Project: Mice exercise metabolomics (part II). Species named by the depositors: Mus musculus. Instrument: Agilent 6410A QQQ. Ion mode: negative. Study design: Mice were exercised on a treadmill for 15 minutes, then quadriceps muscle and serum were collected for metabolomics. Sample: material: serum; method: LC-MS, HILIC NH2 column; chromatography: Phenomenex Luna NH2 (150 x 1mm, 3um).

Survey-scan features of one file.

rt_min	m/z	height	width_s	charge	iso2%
1.13	312.909	2.0e3	52	-	-
1.13	130.996	1.0e3	8	-	-
1.13	334.150	6.9e2	15	-	-
1.13	544.968	6.8e2	59	-	-
1.15	272.886	7.8e2	49	-	-
1.15	311.911	6.8e2	19	-	-
1.17	230.987	1.1e3	26	-	-
1.18	235.182	1.2e3	32	-	-
1.18	276.050	7.6e2	12	-	-
1.18	259.924	7.3e2	26	-	-
1.20	314.906	1.2e3	45	-	-
1.20	694.957	7.7e2	17	-	-
1.20	331.107	7.1e2	11	-	-
1.22	325.026	1.2e3	11	-	-
1.22	288.070	6.7e2	12	-	-
1.23	234.926	1.3e3	15	-	-
1.23	199.173	1.2e3	33	-	-
1.23	144.068	7.9e2	33	-	-
1.27	209.072	9.3e2	8	-	-
1.27	271.161	8.5e2	33	-	-
1.28	968.000	9.0e2	55	-	-
1.28	394.975	8.5e2	47	-	-
1.28	250.984	6.6e2	13	-	-
1.32	209.068	1.2e3	29	-	-
1.32	141.017	1.1e3	15	-	-
1.32	364.890	6.9e2	37	-	-
1.33	180.995	8.8e2	9	-	-
1.33	214.914	6.6e2	33	-	-
1.35	234.923	1.2e3	12	-	-
1.37	256.235	1.3e3	14	-	-
1.38	194.909	1.5e3	23	-	-
1.38	129.094	1.3e3	56	-	-
1.38	241.222	8.8e2	11	-	-
1.38	330.972	7.9e2	15	-	-
1.38	330.087	7.3e2	15	-	-
1.38	230.991	7.2e2	6	-	-
1.40	211.065	7.5e2	25	-	-
1.42	227.202	1.3e3	17	-	-
1.43	232.997	8.6e2	10	-	-
1.45	225.081	9.3e2	23	-	-
1.48	234.005	7.9e2	37	-	-
1.48	171.103	7.2e2	30	-	-
1.50	365.030	7.9e2	28	-	-
1.52	130.994	1.5e3	52	-	-
1.52	280.985	1.0e3	46	-	-
1.52	174.956	8.6e2	11	-	-
1.53	180.991	1.0e3	52	-	-
1.53	330.976	9.5e2	22	-	-
1.53	594.963	7.3e2	30	-	-
1.53	444.978	7.1e2	11	-	-
1.55	194.910	1.7e3	5	-	-
1.55	241.218	8.8e2	54	-	-
1.55	135.974	8.2e2	39	-	-
1.60	621.321	2.0e3	9	1	45
1.60	263.056	1.8e3	52	-	-
1.60	585.342	1.3e3	9	-	-
1.60	623.574	7.9e2	8	-	-
1.60	595.540	7.2e2	8	-	-
1.62	627.560	1.4e3	10	1	51
1.62	374.300	1.0e3	4	-	-
1.62	390.821	7.5e2	9	-	-
1.63	396.348	1.9e3	7	1	-
1.63	366.338	1.5e3	6	-	-
1.63	235.183	1.0e3	36	-	-
1.63	444.972	8.7e2	7	-	-
1.63	644.961	7.4e2	22	-	-
1.67	208.073	1.9e3	38	-	-
1.67	194.906	1.3e3	7	-	-
1.67	365.246	1.0e3	6	-	-
1.67	331.921	6.7e2	10	-	-
1.68	417.074	1.5e3	41	-	-
1.68	262.063	9.6e2	11	-	-
1.68	257.925	7.7e2	9	-	-
1.70	227.205	1.0e3	22	-	-
1.70	223.028	6.7e2	4	-	-
1.75	502.255	1.2e3	13	-	-
1.75	465.165	9.8e2	6	-	-
1.75	543.280	9.3e2	5	-	-
1.75	432.172	7.7e2	9	-	-
1.75	809.446	7.6e2	7	-	-
1.77	329.095	1.8e3	12	-	-
1.77	431.178	1.3e3	7	-	-
1.77	661.372	1.2e3	14	-	-
1.77	502.247	1.2e3	9	-	-
1.77	415.179	9.8e2	13	-	-
1.77	527.275	9.1e2	7	1	-
1.77	693.349	9.1e2	11	-	-
1.77	373.134	8.5e2	7	-	-
1.77	230.988	8.3e2	17	-	-
1.77	433.178	7.3e2	11	-	-
1.78	316.067	2.3e3	10	-	-
1.78	288.069	2.3e3	11	-	-
1.78	193.058	2.1e3	11	-	-
1.78	250.045	1.5e3	12	-	-
1.78	341.037	1.5e3	10	1	-
1.78	326.026	1.4e3	14	-	-
1.78	422.114	1.4e3	11	-	-
1.78	489.278	1.3e3	19	-	-
1.78	517.269	1.3e3	12	-	-
1.78	334.150	1.2e3	14	-	-
